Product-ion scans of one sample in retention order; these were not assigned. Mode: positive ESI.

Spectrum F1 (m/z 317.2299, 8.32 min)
57.0617 (30), 60.0522 (30), 67.0552 (30), 69.0749 (30), 72.0807 (30), 84.0843 (999), 96.0205 (30), 100.0824 (30), 109.9316 (30), 112.0830 (30), 117.9256 (30), 119.0868 (60), 130.0899 (90), 136.9389 (206), 144.1188 (60), 146.1640 (30), 147.0898 (120), 170.0417 (30), 188.1766 (30), 190.2005 (30), 197.0072 (30), 212.0690 (30), 234.9095 (60), 255.8607 (30), 257.3172 (30), 272.1028 (30), 300.1918 (30), 317.2281 (30)

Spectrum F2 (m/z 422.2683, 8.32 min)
41.0397 (27), 70.0655 (54), 71.9674 (27), 75.0616 (27), 84.0817 (27), 86.0949 (27), 89.0712 (27), 97.0298 (999), 100.0669 (27), 133.0884 (27), 135.0836 (27), 147.0864 (27), 156.0583 (27), 160.9968 (27), 167.0405 (27), 178.9539 (27), 179.1062 (27), 184.0774 (27), 195.9375 (27), 217.9003 (27), 222.0922 (27), 223.1469 (54), 236.2577 (27), 240.1511 (27), 244.7332 (27), 307.0361 (27), 314.2589 (27), 316.2276 (27)

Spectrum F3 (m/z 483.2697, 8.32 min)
77.9031 (333), 84.0855 (333), 97.0284 (333), 104.0921 (333), 141.9522 (333), 147.1171 (999), 175.9921 (333), 182.0883 (666), 192.0150 (333), 206.0644 (333), 210.0151 (333), 247.1797 (333), 267.9069 (333), 283.8553 (333), 311.0756 (333), 324.0149 (333), 324.8502 (333), 358.1825 (333), 368.1479 (333), 369.0275 (333), 374.8765 (333), 380.0342 (333), 388.8850 (333), 391.8366 (333), 439.2004 (333), 453.1641 (333), 466.3899 (666), 471.8506 (666)

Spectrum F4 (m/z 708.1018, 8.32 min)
70.0760 (500), 72.9244 (500), 79.9230 (999), 101.0534 (500), 120.9884 (500), 168.0628 (500), 288.8805 (500), 353.7466 (500), 381.4656 (500), 383.0813 (500), 387.7800 (500), 430.0272 (500), 446.8795 (500), 474.7828 (500), 517.1443 (500), 522.0233 (500), 523.2634 (500), 528.2065 (500), 546.2388 (999), 569.2852 (500), 575.9573 (500), 582.4818 (500), 609.9462 (500), 621.2121 (500), 646.2557 (500), 650.6432 (500), 663.4785 (500), 676.3221 (500)

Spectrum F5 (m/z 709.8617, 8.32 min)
60.0489 (134), 84.0456 (99), 86.0988 (74), 101.0732 (74), 102.0547 (302), 106.0513 (999), 115.0905 (50), 129.1076 (174), 130.0563 (50), 187.0774 (74), 217.0900 (99), 235.0970 (74), 554.3024 (74), 619.3325 (124), 638.9560 (74), 655.5744 (246), 655.7759 (349), 655.9739 (434), 656.1755 (531), 657.9659 (74), 658.1786 (74), 661.1637 (230), 661.3733 (124), 661.5757 (124), 661.7709 (74), 707.3936 (124), 707.5394 (99), 707.6777 (74)

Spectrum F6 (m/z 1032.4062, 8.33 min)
106.0556 (400), 204.1001 (400), 222.1089 (400), 319.2312 (200), 325.1162 (400), 546.2289 (599), 635.1499 (400), 642.6558 (400), 655.5816 (400), 655.7615 (599), 655.9883 (599), 661.3806 (400), 661.7673 (400), 745.6842 (400), 764.9144 (400), 786.4178 (400), 798.4564 (400), 807.7839 (400), 807.9477 (599), 810.6183 (799), 810.7824 (799), 821.9373 (400), 830.9427 (999), 831.4654 (400), 869.6918 (400), 914.9393 (400), 1005.5135 (400), 1032.4027 (400)

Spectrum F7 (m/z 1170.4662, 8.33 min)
139.1465 (98), 147.1171 (197), 182.1794 (98), 242.2136 (98), 295.2571 (98), 307.2528 (197), 325.1340 (394), 334.9608 (98), 338.2044 (98), 354.3310 (98), 364.7259 (98), 414.9890 (98), 418.9435 (98), 458.8481 (98), 487.1976 (535), 488.1939 (98), 505.2069 (98), 565.1147 (98), 649.2423 (642), 811.2987 (999), 829.3190 (197), 973.3544 (392), 991.3965 (197), 1032.5653 (295), 1135.4473 (295), 1153.4662 (295), 1159.2822 (197), 1170.4727 (197)

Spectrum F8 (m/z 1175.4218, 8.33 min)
142.1683 (60), 163.1473 (60), 178.1896 (60), 184.0793 (120), 244.1093 (60), 312.8852 (60), 318.2878 (60), 325.1238 (60), 331.3747 (60), 381.3970 (60), 383.0318 (60), 386.7927 (60), 459.1974 (60), 461.7397 (60), 469.7375 (60), 487.1914 (60), 493.3621 (60), 503.8464 (60), 507.0914 (120), 529.0078 (60), 539.7676 (60), 649.2244 (120), 973.3676 (180), 991.3920 (120), 1145.2902 (120), 1153.4424 (120), 1170.7660 (120), 1175.4158 (999)

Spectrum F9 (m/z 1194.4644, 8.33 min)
168.1230 (132), 170.0491 (263), 175.9268 (132), 204.1061 (132), 222.1006 (132), 225.7936 (132), 242.1239 (132), 262.2211 (132), 292.8039 (132), 301.9036 (132), 308.7129 (132), 325.1314 (132), 366.1337 (263), 374.7813 (132), 384.1686 (263), 400.2578 (132), 434.9401 (132), 445.1195 (132), 487.5761 (132), 546.2355 (263), 618.6158 (132), 852.3391 (395), 870.3177 (263), 1014.4014 (263), 1032.3801 (395), 1175.4207 (395), 1176.4615 (526), 1194.4520 (999)

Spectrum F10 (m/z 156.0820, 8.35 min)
56.0502 (97), 66.0360 (22), 68.0509 (44), 81.0464 (87), 82.0540 (189), 83.0628 (653), 93.0472 (382), 95.0630 (89), 110.0745 (999), 111.0572 (12)

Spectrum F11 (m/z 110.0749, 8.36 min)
41.9640 (43), 44.0150 (43), 45.0532 (43), 47.9723 (43), 53.9171 (43), 54.0224 (50), 56.0523 (999), 60.0326 (43), 62.0407 (43), 62.9896 (43), 65.0360 (43), 66.0394 (100), 67.0575 (43), 69.0188 (43), 71.0843 (43), 73.0360 (43), 73.9359 (43), 75.9298 (43), 76.9829 (43), 77.9043 (43), 79.0584 (50), 79.9443 (43), 80.0524 (43), 81.0501 (150), 82.0566 (251), 83.0615 (442), 93.0471 (363), 110.0759 (150)

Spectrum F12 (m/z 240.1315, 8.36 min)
45.0343 (180), 56.0492 (180), 57.0447 (120), 73.0288 (180), 78.9859 (120), 84.0816 (999), 86.0961 (120), 89.0631 (60), 94.0694 (60), 98.9789 (120), 99.9389 (60), 104.1121 (60), 107.0871 (60), 107.9790 (60), 109.0756 (120), 112.0844 (60), 119.8840 (60), 120.8353 (60), 122.0744 (60), 124.0888 (60), 128.9127 (60), 129.0356 (60), 130.0914 (60), 132.8485 (60), 133.0559 (60), 138.9675 (180), 181.0429 (120), 205.1091 (120)

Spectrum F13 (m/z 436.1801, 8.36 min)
46.0672 (171), 86.0974 (171), 104.1078 (171), 111.1090 (171), 122.9611 (171), 131.1258 (86), 131.8848 (86), 133.8970 (86), 136.9339 (86), 144.1355 (86), 149.0272 (171), 151.0706 (86), 156.1741 (86), 160.1028 (86), 160.8915 (86), 164.0136 (86), 166.1950 (86), 168.9384 (86), 169.0827 (86), 169.9921 (86), 175.1149 (86), 182.1792 (86), 184.0811 (171), 186.1979 (86), 187.0888 (86), 252.1291 (257), 262.0548 (999), 320.9055 (171)

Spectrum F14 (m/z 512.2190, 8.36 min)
138.0578 (999), 157.1962 (333), 168.0755 (666), 168.8744 (333), 179.1174 (333), 182.0086 (333), 186.0407 (333), 189.0759 (666), 195.1179 (333), 204.0859 (999), 206.0663 (666), 211.0753 (333), 225.8230 (333), 229.9323 (333), 230.8026 (333), 240.1183 (333), 245.1290 (333), 253.1008 (333), 255.0788 (333), 259.1033 (333), 262.0184 (333), 266.8427 (333), 271.9543 (333), 283.9427 (333), 288.8516 (333), 291.0052 (333), 301.8887 (333), 450.5349 (666)

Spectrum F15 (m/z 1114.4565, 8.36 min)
204.0939 (666), 233.8702 (666), 345.8531 (333), 354.1852 (333), 359.0206 (333), 359.8759 (333), 360.6735 (333), 364.1113 (333), 365.4050 (333), 366.1603 (666), 398.3983 (333), 400.7469 (333), 404.8140 (333), 425.2693 (666), 473.9560 (666), 482.6696 (666), 557.9045 (666), 587.2565 (666), 597.1815 (666), 616.2372 (666), 627.0574 (666), 724.3777 (666), 731.3124 (666), 749.3185 (666), 884.1530 (666), 911.3798 (666), 1096.4486 (666), 1114.4614 (999)

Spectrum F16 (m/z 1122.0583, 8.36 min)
128.8266 (999), 237.1765 (999), 343.1143 (500), 348.2881 (500), 350.7657 (500), 351.6691 (500), 364.2776 (500), 367.2314 (500), 371.1929 (500), 371.9839 (500), 381.0044 (500), 381.1717 (500), 385.1468 (500), 391.3719 (500), 396.2749 (500), 412.0052 (500), 417.4516 (500), 418.3939 (500), 423.3587 (500), 424.9071 (500), 472.0762 (999), 531.1365 (999), 563.1016 (999), 701.8273 (999), 737.2761 (999), 864.1794 (500), 1033.2737 (999), 1114.6022 (999)

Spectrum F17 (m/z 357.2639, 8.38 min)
70.0689 (129), 72.0842 (284), 84.0841 (169), 101.1098 (32), 114.9788 (32), 119.1603 (20), 124.0777 (60), 126.0880 (20), 129.1090 (20), 130.0881 (32), 134.0596 (20), 142.0927 (218), 152.0757 (57), 170.0892 (32), 179.1210 (32), 184.0809 (66), 207.1226 (32), 224.1470 (32), 225.1265 (32), 229.1635 (132), 233.7647 (32), 242.1564 (95), 243.9377 (32), 270.1978 (32), 278.0343 (32), 278.9044 (32), 298.1932 (40), 357.2650 (999)

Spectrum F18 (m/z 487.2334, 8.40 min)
61.0297 (28), 69.0339 (28), 70.0712 (28), 82.0654 (28), 85.0314 (147), 91.0408 (91), 99.0459 (28), 100.0779 (46), 127.0429 (46), 128.0746 (248), 144.0662 (46), 145.1004 (248), 146.0873 (63), 147.1202 (46), 163.1111 (999), 184.0828 (35), 187.1136 (46), 205.1290 (121), 206.0620 (35), 241.1273 (68), 271.1411 (35), 289.1451 (134), 307.1635 (195), 325.1764 (111), 367.1906 (96), 428.0120 (109), 469.2158 (46), 487.2308 (207)

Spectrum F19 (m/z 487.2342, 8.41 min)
59.8932 (22), 61.0297 (28), 82.0692 (36), 84.0828 (28), 85.0301 (161), 86.1026 (22), 91.0394 (46), 100.0779 (78), 127.0445 (44), 128.0746 (191), 144.0696 (42), 145.1021 (183), 146.0856 (54), 147.1202 (28), 163.1129 (999), 169.1044 (28), 184.0789 (28), 205.1250 (181), 241.1339 (36), 243.0516 (28), 271.1364 (58), 289.1523 (100), 307.1611 (139), 325.1739 (155), 367.1906 (88), 428.0178 (62), 469.2280 (72), 487.2370 (123)

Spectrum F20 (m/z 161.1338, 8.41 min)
42.0068 (53), 43.0359 (61), 44.9212 (61), 56.0544 (61), 66.0314 (61), 67.0563 (61), 69.0118 (53), 70.0642 (61), 71.9447 (53), 72.0819 (184), 73.0444 (53), 76.9471 (53), 84.0829 (999), 99.8602 (61), 100.0822 (61), 113.8814 (53), 116.0543 (61), 120.0256 (53), 120.9125 (53), 121.1274 (53), 123.0467 (53), 124.1435 (53), 125.0283 (53), 126.0928 (53), 126.8435 (53), 129.9920 (61), 131.0469 (53), 133.1045 (61)

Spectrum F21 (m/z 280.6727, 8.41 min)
57.0722 (250), 58.0671 (250), 60.0456 (749), 65.0337 (250), 66.0440 (250), 70.0689 (250), 72.0842 (250), 83.9682 (250), 84.0816 (500), 87.0362 (250), 94.0121 (250), 102.0574 (500), 129.1074 (250), 136.9322 (250), 139.0652 (250), 142.0157 (250), 147.1101 (250), 149.0340 (500), 150.0324 (999), 151.0325 (500), 152.0792 (500), 155.0818 (250), 162.9551 (250), 172.8976 (250), 178.7902 (250), 182.9406 (250), 187.1906 (250), 195.0727 (250)

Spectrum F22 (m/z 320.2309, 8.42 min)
84.0803 (999), 101.8630 (999), 104.1092 (999), 129.1394 (500), 130.0849 (500), 130.9503 (500), 131.9413 (500), 133.0575 (500), 133.9750 (500), 134.1703 (500), 136.1751 (500), 143.0240 (500), 146.1265 (500), 147.8833 (500), 151.0308 (999), 153.1296 (500), 154.1731 (500), 155.0398 (500), 160.0405 (500), 161.8340 (500), 165.8418 (500), 169.0881 (500), 173.9804 (500), 175.1781 (500), 176.1168 (500), 177.9530 (999), 203.1573 (999), 232.1282 (999)

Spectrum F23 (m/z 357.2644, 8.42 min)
70.0677 (90), 72.0830 (90), 84.0867 (113), 101.1084 (45), 112.0531 (45), 124.0825 (68), 127.1317 (45), 129.1074 (45), 130.0914 (23), 134.0661 (23), 136.0636 (23), 136.9963 (23), 139.8668 (23), 142.0911 (195), 152.0741 (68), 154.1050 (23), 156.0722 (23), 170.0874 (45), 184.0734 (45), 210.0841 (45), 224.1450 (45), 229.1614 (179), 242.1587 (68), 262.2253 (45), 270.1910 (45), 279.2026 (45), 298.1933 (90), 357.2624 (999)

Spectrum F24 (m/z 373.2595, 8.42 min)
70.0642 (300), 88.0777 (300), 100.0766 (863), 123.0608 (450), 129.0579 (150), 130.0641 (150), 133.0915 (150), 136.0620 (450), 137.0654 (300), 140.0779 (150), 144.8856 (150), 146.1843 (150), 147.1169 (150), 148.0166 (150), 150.1203 (150), 150.9790 (150), 158.0819 (300), 162.8547 (150), 164.9742 (150), 166.1098 (150), 169.0954 (150), 175.1260 (150), 185.1274 (300), 228.1817 (300), 302.1328 (300), 343.2522 (749), 357.2784 (450), 373.2588 (999)

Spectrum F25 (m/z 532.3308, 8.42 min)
70.0701 (400), 106.8588 (400), 122.1100 (400), 140.0680 (200), 141.1178 (200), 143.0207 (999), 156.1758 (200), 159.1261 (200), 159.8059 (200), 161.0358 (400), 170.8195 (200), 174.0879 (200), 176.0087 (200), 177.9062 (200), 178.8635 (200), 184.0810 (799), 185.0872 (400), 187.2329 (400), 192.0655 (200), 251.7186 (200), 260.2401 (400), 311.7721 (200), 316.8724 (200), 322.9327 (200), 323.2282 (200), 327.6726 (200), 329.2186 (400), 512.8319 (400)

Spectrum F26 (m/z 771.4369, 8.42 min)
147.8098 (500), 159.9498 (500), 168.8324 (500), 172.0652 (500), 184.9458 (500), 187.1637 (500), 198.2180 (500), 201.9353 (500), 236.7632 (500), 279.2918 (999), 286.1516 (500), 289.1477 (500), 304.3280 (500), 373.6581 (500), 374.6530 (500), 375.0992 (500), 382.2534 (500), 385.1605 (500), 402.2420 (500), 427.8931 (500), 428.1316 (500), 431.0006 (500), 436.1568 (500), 438.0432 (500), 442.9128 (500), 467.9750 (999), 690.9126 (999), 723.9955 (999)

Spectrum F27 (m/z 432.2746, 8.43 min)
45.0343 (32), 84.0829 (58), 89.0604 (107), 104.1135 (41), 112.0888 (20), 112.9878 (32), 113.1148 (20), 113.9744 (20), 115.0949 (20), 116.0770 (20), 117.8584 (20), 120.9311 (20), 129.1042 (182), 130.0994 (32), 133.0899 (52), 147.1186 (32), 175.1279 (203), 204.1079 (32), 232.1025 (41), 240.1465 (32), 258.1246 (41), 277.1353 (41), 286.1968 (64), 303.2208 (52), 390.2577 (32), 414.2731 (52), 415.2491 (153), 432.2737 (999)

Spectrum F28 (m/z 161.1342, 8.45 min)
55.0561 (14), 56.0502 (101), 67.0551 (46), 70.0665 (17), 72.0830 (321), 84.0828 (999), 85.0664 (16), 98.0985 (65)

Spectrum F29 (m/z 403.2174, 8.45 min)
54.0678 (28), 72.0830 (57), 84.0841 (43), 85.0806 (28), 125.1524 (28), 129.0211 (28), 137.0637 (28), 156.1652 (28), 157.1027 (28), 187.1194 (71), 188.8864 (28), 200.9040 (28), 224.9072 (28), 227.0727 (28), 228.1774 (43), 229.1507 (28), 258.1900 (999), 280.1143 (43), 286.1515 (43), 288.1471 (124), 290.1665 (43), 305.0294 (57), 332.1318 (331), 349.1853 (57), 357.2171 (75), 359.2226 (154), 385.2044 (71), 403.2232 (300)

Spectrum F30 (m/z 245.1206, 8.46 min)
56.9661 (500), 70.0665 (999), 84.0867 (250), 97.9969 (250), 102.9708 (500), 109.0710 (250), 111.0274 (250), 114.0418 (250), 120.9866 (250), 142.0407 (500), 152.0600 (214), 153.8433 (214), 156.9177 (214), 157.0762 (214), 161.8410 (214), 166.0969 (214), 169.1099 (214), 169.8967 (214), 170.1184 (214), 171.8513 (250), 177.9510 (214), 179.8665 (214), 180.8820 (214), 182.0861 (214), 182.8606 (214), 185.1387 (250), 185.9695 (214), 203.0530 (250)

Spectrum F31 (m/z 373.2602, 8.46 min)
70.0630 (151), 84.0841 (227), 88.0763 (302), 98.0344 (76), 100.0779 (302), 128.0794 (76), 129.0594 (76), 136.0618 (151), 140.0745 (151), 147.0827 (76), 156.0703 (151), 158.0818 (76), 164.0458 (151), 175.1295 (76), 179.1096 (76), 186.0750 (76), 212.1954 (76), 217.9974 (76), 221.7923 (76), 227.1404 (76), 231.8047 (76), 234.9091 (76), 238.9478 (76), 244.9658 (76), 245.1660 (151), 278.8784 (76), 314.1885 (151), 343.2414 (999)

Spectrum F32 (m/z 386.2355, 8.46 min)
46.0653 (666), 70.0665 (999), 97.0282 (666), 129.1089 (666), 136.0635 (666), 136.9172 (333), 138.9673 (333), 157.8521 (333), 168.9801 (333), 174.9994 (333), 181.9344 (333), 182.0956 (333), 189.1684 (333), 220.0398 (333), 222.0917 (333), 223.9954 (333), 226.1396 (333), 232.9638 (333), 240.1375 (333), 241.0487 (333), 244.1570 (333), 246.0889 (333), 247.8536 (333), 341.1071 (666), 343.2466 (666), 360.8518 (666), 368.1229 (666), 373.1987 (666)

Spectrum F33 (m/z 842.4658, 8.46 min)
184.0846 (500), 185.8641 (500), 186.0845 (500), 189.1085 (500), 189.9598 (500), 209.8171 (500), 211.9928 (500), 221.0312 (500), 227.0959 (500), 228.1369 (500), 240.1767 (500), 243.1611 (500), 248.2985 (500), 254.1501 (500), 255.2334 (500), 268.8318 (500), 279.9308 (500), 344.8185 (999), 366.0818 (999), 444.7925 (500), 445.9136 (500), 511.2445 (999), 580.2914 (999), 588.7586 (999), 603.9137 (999), 624.3217 (999), 764.6758 (999), 842.4656 (999)

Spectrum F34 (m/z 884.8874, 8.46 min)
101.0730 (666), 204.7648 (333), 215.7518 (333), 222.7499 (333), 225.0167 (333), 225.9516 (333), 228.1391 (333), 229.0953 (333), 230.8386 (333), 245.1154 (333), 257.8174 (333), 282.1336 (333), 295.1285 (333), 297.0777 (333), 317.1198 (333), 319.2079 (666), 323.3947 (333), 326.1096 (333), 341.2888 (333), 357.1638 (666), 361.8563 (333), 382.7010 (333), 759.8567 (666), 840.8470 (666), 842.4534 (666), 842.6166 (999), 842.8165 (666), 842.9633 (666)

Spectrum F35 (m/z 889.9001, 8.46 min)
72.0818 (999), 117.9178 (999), 177.1308 (999), 228.9017 (500), 231.8518 (500), 270.8495 (500), 271.8774 (500), 279.1601 (500), 297.2788 (500), 301.1708 (500), 303.2499 (500), 303.7886 (500), 308.1594 (500), 326.1680 (500), 343.6816 (500), 352.9401 (500), 362.8729 (500), 373.1933 (500), 374.8131 (500), 375.7333 (500), 393.8553 (500), 394.2347 (500), 418.4451 (500), 420.3763 (500), 434.2800 (999), 576.0842 (999), 730.6769 (999), 889.9028 (999)

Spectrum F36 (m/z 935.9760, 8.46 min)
72.0830 (999), 86.0973 (999), 178.7938 (500), 184.0808 (500), 190.9606 (500), 206.2597 (500), 218.0991 (500), 234.7626 (500), 241.2299 (500), 245.2475 (500), 279.9378 (500), 407.2148 (999), 492.7525 (500), 493.4766 (500), 494.8574 (500), 501.8725 (500), 533.5612 (500), 535.2994 (999), 541.8582 (500), 669.0126 (500), 677.6554 (500), 680.2188 (500), 682.2729 (500), 688.8301 (500), 694.9406 (500), 748.3638 (999), 841.4258 (500), 917.8005 (999)

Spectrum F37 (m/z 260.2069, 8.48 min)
58.0661 (13), 72.0473 (123), 84.0816 (840), 98.9775 (502), 100.0781 (999), 112.1157 (13), 136.9323 (31), 144.1086 (427), 163.0791 (16), 171.1540 (108)

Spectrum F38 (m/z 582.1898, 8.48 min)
48.9064 (311), 70.0678 (311), 84.0481 (311), 86.0988 (311), 98.9789 (311), 100.0781 (311), 138.0248 (311), 144.1035 (311), 151.9736 (311), 171.1595 (311), 175.1187 (466), 182.0883 (311), 184.0811 (999), 195.1199 (311), 202.8991 (311), 205.9675 (311), 212.8944 (311), 213.0257 (311), 216.8435 (311), 235.8430 (311), 250.1026 (311), 265.8198 (311), 282.1152 (311), 296.1076 (311), 298.1110 (311), 325.7118 (311), 433.0603 (466), 582.1932 (466)

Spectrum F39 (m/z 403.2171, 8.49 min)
70.0642 (21), 72.0831 (74), 85.0794 (27), 97.0339 (21), 126.0566 (21), 136.0620 (21), 139.0072 (21), 147.0983 (27), 156.1548 (95), 157.1046 (21), 158.0308 (21), 187.1138 (207), 228.1819 (27), 242.1610 (27), 250.1070 (27), 258.1880 (999), 262.1527 (47), 286.1494 (27), 288.1499 (85), 305.0298 (63), 313.2307 (27), 332.1373 (369), 349.1883 (82), 357.2281 (55), 359.2204 (101), 367.1884 (27), 385.2131 (40), 403.2152 (465)

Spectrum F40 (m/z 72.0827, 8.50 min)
41.0054 (214), 42.0369 (500), 43.9908 (214), 45.9795 (250), 46.9759 (250), 47.9869 (214), 49.7841 (250), 49.9816 (214), 53.2690 (250), 53.9636 (250), 54.9238 (214), 55.0551 (214), 55.9398 (250), 56.0544 (250), 57.0563 (250), 58.0211 (214), 59.9542 (250), 60.2298 (250), 60.3957 (250), 60.8410 (214), 61.0693 (214), 61.2352 (214), 63.8357 (250), 64.4480 (250), 65.4082 (250), 68.1030 (250), 69.9537 (250), 72.0867 (999)

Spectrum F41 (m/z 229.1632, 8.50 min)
44.0337 (71), 53.9151 (71), 58.0650 (142), 60.0838 (71), 63.0733 (71), 67.0264 (71), 70.0689 (213), 71.0464 (71), 72.0855 (71), 78.9235 (71), 79.0572 (71), 80.0487 (71), 81.0337 (142), 84.0855 (213), 87.8853 (71), 96.0576 (71), 99.0488 (71), 102.9325 (142), 106.0701 (71), 112.0532 (71), 113.0880 (71), 117.1029 (142), 121.0672 (71), 131.1032 (71), 139.0901 (71), 140.0980 (71), 143.1250 (142), 183.1556 (999)

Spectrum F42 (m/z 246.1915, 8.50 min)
58.0661 (249), 59.0760 (31), 60.0816 (58), 82.0655 (51), 84.0816 (89), 85.0561 (34), 98.0972 (24), 100.0781 (999), 110.0612 (18), 117.1059 (699), 118.0905 (68), 127.0906 (32), 128.0732 (35), 142.0928 (13), 152.0759 (11), 169.1028 (27), 170.0856 (19), 187.1157 (14), 201.1672 (13), 229.1637 (15), 246.1885 (129)

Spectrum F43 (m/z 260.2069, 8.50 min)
58.0671 (39), 60.0827 (14), 72.0449 (69), 82.0668 (14), 84.0829 (910), 98.9761 (365), 100.0795 (999), 112.1157 (19), 114.0690 (24), 117.1059 (103), 136.9372 (24), 144.1052 (562), 152.0724 (14), 171.1559 (59), 246.1885 (32)

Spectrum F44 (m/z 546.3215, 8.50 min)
98.9831 (58), 100.0781 (115), 143.0191 (29), 143.8135 (29), 144.1052 (87), 150.0876 (29), 160.8452 (29), 162.1597 (29), 181.8645 (29), 204.0940 (58), 206.0643 (58), 239.0872 (29), 240.9618 (29), 264.1223 (29), 269.9463 (29), 272.1443 (29), 276.9763 (58), 310.7755 (29), 312.9322 (29), 315.1837 (29), 319.9068 (29), 321.0919 (29), 330.3673 (29), 343.1847 (58), 418.2273 (87), 528.3128 (58), 529.3082 (58), 546.3206 (999)

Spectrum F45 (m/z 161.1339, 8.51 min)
42.0359 (24), 56.0502 (15), 72.0831 (999), 84.0829 (636), 98.1000 (15)

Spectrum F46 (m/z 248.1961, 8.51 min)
58.0661 (173), 70.0689 (115), 72.0819 (999), 82.0668 (115), 84.0816 (898), 86.0662 (115), 100.0767 (568), 101.0844 (230), 102.0859 (288), 110.0641 (115), 115.9726 (58), 116.0907 (58), 117.1029 (373), 118.1088 (173), 119.1159 (230), 120.0411 (58), 121.0981 (58), 122.0728 (58), 123.0905 (58), 124.0919 (58), 129.0484 (58), 136.0669 (173), 137.0721 (173), 169.0443 (115), 187.9587 (115), 193.2281 (115), 212.1016 (115), 248.1992 (230)

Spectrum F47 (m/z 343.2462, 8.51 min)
58.0650 (999), 97.0283 (999), 100.0767 (999), 124.1295 (500), 124.9985 (500), 128.0716 (999), 133.0041 (500), 134.9594 (500), 135.9096 (500), 139.8303 (500), 145.8837 (500), 146.9108 (500), 147.1153 (500), 149.8450 (500), 153.9691 (999), 154.9367 (500), 155.0871 (500), 156.0688 (500), 157.0940 (500), 157.9689 (500), 158.9809 (500), 159.9925 (500), 165.0501 (500), 169.1375 (999), 172.9458 (500), 185.0663 (999), 240.2337 (999), 283.0530 (999)

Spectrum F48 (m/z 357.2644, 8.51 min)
41.0144 (9), 58.0650 (9), 60.0816 (14), 70.0666 (138), 72.0819 (258), 84.0816 (199), 101.1113 (23), 110.0966 (18), 124.0794 (87), 127.1239 (14), 129.1059 (40), 142.0912 (220), 152.0759 (64), 155.1204 (14), 168.0973 (28), 170.0875 (59), 173.1344 (18), 179.1212 (47), 207.1207 (14), 224.1430 (24), 226.1569 (14), 229.1658 (203), 242.1610 (64), 270.1842 (27), 280.1758 (14), 298.1862 (61), 340.2386 (14), 357.2626 (999)

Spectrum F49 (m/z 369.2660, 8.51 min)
59.0404 (152), 84.0855 (228), 123.8416 (76), 124.0825 (76), 126.0566 (76), 128.0812 (76), 129.1011 (76), 130.0818 (76), 136.0719 (76), 139.0652 (76), 140.0448 (76), 141.0694 (76), 142.0895 (304), 144.1086 (76), 150.0928 (76), 157.9460 (76), 162.1346 (76), 164.9346 (76), 168.1101 (76), 175.1261 (152), 224.9664 (152), 240.1836 (152), 241.1669 (228), 258.1948 (152), 277.0699 (152), 324.2019 (152), 357.2733 (612), 369.2649 (999)

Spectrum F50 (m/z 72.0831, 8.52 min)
42.0359 (716), 43.0414 (110), 44.0476 (110), 46.0987 (110), 48.9398 (55), 50.9018 (55), 51.9884 (55), 53.3212 (110), 54.1112 (55), 54.2395 (55), 54.5038 (55), 55.0623 (55), 55.7276 (55), 56.0512 (165), 56.2671 (55), 56.9035 (55), 57.0584 (220), 57.2113 (55), 57.3709 (55), 57.7419 (55), 57.8702 (55), 58.3770 (55), 58.4994 (55), 59.0144 (55), 59.1602 (55), 59.9410 (55), 60.4153 (110), 72.0818 (999)

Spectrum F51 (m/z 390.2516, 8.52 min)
55.0676 (285), 72.0830 (571), 74.0954 (428), 75.0907 (285), 101.0603 (285), 104.1048 (285), 116.9081 (285), 129.0578 (285), 138.0609 (285), 140.1560 (285), 153.0616 (285), 166.8259 (285), 173.0990 (428), 173.2007 (285), 190.1284 (285), 192.1432 (285), 199.7800 (285), 238.9847 (285), 245.0208 (285), 249.1718 (285), 249.8822 (285), 276.7701 (285), 276.9174 (285), 283.1425 (285), 302.1399 (428), 319.1829 (285), 323.2203 (285), 373.2286 (999)

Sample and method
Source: Homo sapiens
Instrument: ABI Sciex 6600 TripleTOF
Preparation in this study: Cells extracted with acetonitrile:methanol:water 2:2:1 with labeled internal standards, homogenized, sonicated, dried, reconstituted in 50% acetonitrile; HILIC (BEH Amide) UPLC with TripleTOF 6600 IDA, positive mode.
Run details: strain: MCF-7; material: breast cancer cells; genotype: wild type; sample source: MCF-7 cell; treatment: Wild-type
Title: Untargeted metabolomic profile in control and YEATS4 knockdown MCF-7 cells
